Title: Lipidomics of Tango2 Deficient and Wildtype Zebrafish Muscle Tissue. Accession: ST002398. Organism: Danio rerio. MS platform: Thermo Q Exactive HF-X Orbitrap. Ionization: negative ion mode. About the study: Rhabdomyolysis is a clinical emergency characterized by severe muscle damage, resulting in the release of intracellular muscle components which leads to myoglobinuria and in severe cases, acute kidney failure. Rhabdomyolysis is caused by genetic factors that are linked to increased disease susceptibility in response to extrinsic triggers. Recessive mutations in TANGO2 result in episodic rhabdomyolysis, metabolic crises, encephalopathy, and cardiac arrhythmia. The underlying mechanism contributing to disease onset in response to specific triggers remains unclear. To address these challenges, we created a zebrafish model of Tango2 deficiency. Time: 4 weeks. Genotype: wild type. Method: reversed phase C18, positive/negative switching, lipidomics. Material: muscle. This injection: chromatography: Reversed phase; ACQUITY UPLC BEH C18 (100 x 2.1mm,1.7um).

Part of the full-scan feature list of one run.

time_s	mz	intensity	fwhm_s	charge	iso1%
888	717.486	3.0e5	24	-	-
889	1481.033	3.6e6	16	1	50
889	1468.027	6.6e5	41	-	-
889	1365.981	4.9e5	9	-	-
889	1530.038	3.1e5	33	-	-
889	301.664	3.0e5	25	-	-
890	218.857	1.2e6	23	-	-
890	301.687	5.5e5	8	-	-
890	1566.969	3.9e5	43	-	-
890	1417.002	3.7e5	24	-	-
892	703.735	7.5e5	23	-	-
892	837.549	4.2e5	28	-	-
893	927.768	5.5e5	9	-	-
893	752.519	5.0e5	21	-	-
893	558.039	3.5e5	41	-	-
894	740.014	9.4e5	27	-	-
894	721.005	3.2e5	13	-	-
896	713.998	1.0e6	27	-	-
896	919.850	4.6e5	7	-	-
896	793.066	4.2e5	59	-	-
896	1027.868	3.4e5	24	-	-
896	729.618	3.3e5	16	-	-
897	794.075	6.0e5	123	-	-
897	809.100	3.7e5	12	-	-
897	218.866	3.6e5	16	-	-
897	341.003	3.5e5	51	-	-
897	224.827	3.3e5	83	-	-
897	689.718	3.3e5	28	-	-
898	704.738	6.0e5	21	-	-
900	720.504	4.3e5	16	-	-
900	923.164	3.4e5	13	-	-
900	699.499	3.0e5	16	-	-
901	862.527	6.0e5	15	-	-
901	863.592	5.9e5	31	-	-
901	1000.006	4.3e5	9	-	-
901	680.029	3.6e5	97	-	-
901	610.037	3.4e5	21	-	-
901	907.193	3.3e5	13	-	-
902	863.550	1.7e6	16	-	-
902	714.502	6.7e5	48	-	-
902	876.574	4.1e5	11	-	-
902	909.551	3.8e5	8	-	-
904	201.802	1.9e6	160	-	-
904	1465.984	8.0e5	41	-	-
904	1415.999	5.8e5	20	-	-
904	1496.970	3.7e5	16	-	-
904	320.996	3.2e5	39	-	-
904	561.052	3.0e5	13	-	-
905	969.995	1.5e6	8	1	72
905	673.484	3.5e5	9	-	-
905	235.926	3.3e5	56	-	-
906	471.024	5.6e5	87	-	-
906	293.179	5.5e5	11	-	-
906	1469.034	4.8e5	37	-	-
906	325.184	3.4e5	40	-	-
908	1442.012	1.0e6	35	1	75
908	301.670	7.2e5	24	-	-
908	717.751	7.0e5	20	1	41
908	1484.047	4.0e5	9	-	-
908	720.469	3.7e5	11	-	-
908	930.854	3.7e5	5	-	-
908	223.028	3.3e5	27	-	-
908	768.557	3.3e5	12	-	-
908	341.003	3.1e5	19	-	-
909	1404.000	3.2e6	15	1	79
909	1430.011	2.8e6	19	1	63
909	1457.034	1.8e6	17	-	-
909	759.798	7.2e5	7	1	73
909	701.997	4.8e5	21	-	-
909	1438.989	3.9e5	9	-	-
909	717.487	3.5e5	7	-	-
909	647.042	3.5e5	9	-	-
909	1459.023	3.0e5	15	-	-
913	219.846	2.1e6	68	-	-
913	259.816	6.7e5	72	-	-
913	728.013	4.3e5	25	-	-
913	715.006	4.3e5	20	-	-
913	223.839	3.3e5	81	-	-
914	218.864	6.0e5	19	-	-
914	701.494	5.6e5	20	-	-
914	878.079	4.5e5	157	-	-
914	731.767	4.1e5	24	-	-
916	440.996	4.4e5	196	-	-
918	221.843	1.3e6	69	-	-
918	863.612	7.9e5	27	-	-
920	257.820	1.8e6	72	-	-
920	255.823	1.7e6	75	-	-
920	216.983	3.7e5	207	-	-
920	420.990	3.2e5	16	-	-
921	451.018	6.0e5	198	-	-
921	222.830	3.8e5	57	-	-
921	1443.019	3.7e5	21	-	-
921	541.027	3.7e5	19	-	-
921	263.889	3.4e5	32	-	-
921	1441.000	3.3e5	19	-	-
922	431.012	4.7e5	218	-	-
922	361.009	3.1e5	15	-	-
922	266.987	3.0e5	39	-	-
924	745.783	8.8e5	21	1	58
924	1444.030	5.4e5	31	-	-
924	249.978	3.8e5	51	-	-
924	488.187	3.1e5	16	-	-
925	1498.987	4.9e5	37	-	-
925	742.540	3.5e5	32	-	-
925	539.031	3.2e5	37	-	-
926	491.049	3.9e5	124	-	-
926	862.519	3.9e5	28	-	-
928	218.857	1.5e6	16	-	-
928	1012.044	1.1e6	8	1	74
928	1765.954	4.2e5	194	-	-
928	673.484	4.0e5	80	-	-
928	227.795	3.0e5	8	-	-
929	1419.021	4.9e5	41	-	-
929	1495.966	4.6e5	36	-	-
929	1423.968	3.9e5	21	-	-
929	1401.982	3.6e5	13	-	-
929	745.562	3.6e5	37	-	-
929	1459.041	3.4e5	17	-	-
930	321.814	5.1e5	13	-	-
930	1446.953	3.7e5	68	-	-
930	248.922	3.4e5	36	-	-
930	760.802	3.4e5	24	-	-
932	1432.026	8.9e5	21	1	72
932	1507.041	3.1e5	17	1	83
933	697.482	3.7e5	17	-	-
933	699.499	3.1e5	16	-	-
933	1463.998	3.0e5	9	-	-
934	703.473	1.1e6	166	-	-
934	801.844	6.8e5	9	1	62
934	863.631	4.5e5	9	-	-
934	838.557	3.2e5	5	-	-
936	1418.013	5.4e5	44	-	-
937	299.866	5.9e5	147	-	-
937	824.547	3.1e5	25	-	-
938	907.193	3.7e5	47	-	-
938	511.038	3.1e5	29	-	-
940	800.547	3.6e5	32	-	-
941	218.861	1.1e6	15	-	-
941	207.836	5.7e5	52	-	-
941	861.602	5.0e5	37	-	-
941	911.145	4.6e5	84	-	-
942	218.854	5.7e5	17	-	-
944	301.670	5.8e5	19	-	-
944	263.889	4.9e5	39	-	-
944	344.996	3.7e5	54	-	-
944	248.996	3.3e5	51	-	-
945	297.869	6.8e5	96	-	-
945	1472.971	4.2e5	37	-	-
946	773.815	5.2e5	23	-	-
946	1486.169	4.8e5	12	1	145
946	823.053	4.3e5	19	-	-
946	1501.004	4.2e5	19	-	-
946	1442.013	3.0e5	24	-	-
948	339.200	4.0e5	27	-	-
949	721.482	6.6e5	88	-	-
949	320.996	4.1e5	78	-	-
949	1469.955	3.3e5	11	-	-
949	810.532	3.1e5	21	-	-
949	1459.044	3.0e5	15	-	-
950	1054.089	1.0e6	7	1	81
950	732.509	3.6e5	12	-	-
950	697.482	3.3e5	48	-	-
952	787.831	9.0e5	24	1	68
952	699.499	3.5e5	21	-	-
952	533.799	3.5e5	45	-	-
953	536.795	5.4e5	39	-	-
953	612.039	3.6e5	106	-	-
953	488.186	3.2e5	23	-	-
954	863.502	1.2e6	21	-	-
954	301.671	6.2e5	15	-	-
954	830.882	5.3e5	5	-	-
954	791.469	4.1e5	21	-	-
956	722.485	3.9e5	15	-	-
956	537.794	3.9e5	52	-	-
957	420.990	3.9e5	59	-	-
957	717.487	3.7e5	80	-	-
957	549.846	3.2e5	8	-	-
957	823.073	3.0e5	13	-	-
960	843.894	5.7e5	20	-	-
960	764.524	3.2e5	20	-	-
961	862.557	4.8e5	19	-	-
961	695.467	4.0e5	23	-	-
961	511.038	3.3e5	28	-	-
964	1003.282	3.6e5	17	-	-
965	919.168	5.3e5	128	-	-
965	861.623	4.8e5	75	-	-
966	862.592	1.7e6	19	-	-
966	802.849	3.2e5	27	-	-
966	1498.988	3.2e5	15	-	-
968	862.608	2.0e6	40	-	-
968	867.085	4.3e5	21	-	-
968	405.016	3.8e5	13	-	-
969	680.029	4.5e5	133	-	-
969	923.164	4.2e5	25	-	-
969	395.011	3.5e5	94	-	-
969	907.193	3.1e5	16	-	-
970	863.595	6.5e5	23	-	-
970	341.003	3.6e5	20	-	-
970	540.037	3.3e5	16	-	-
970	823.076	3.2e5	11	-	-
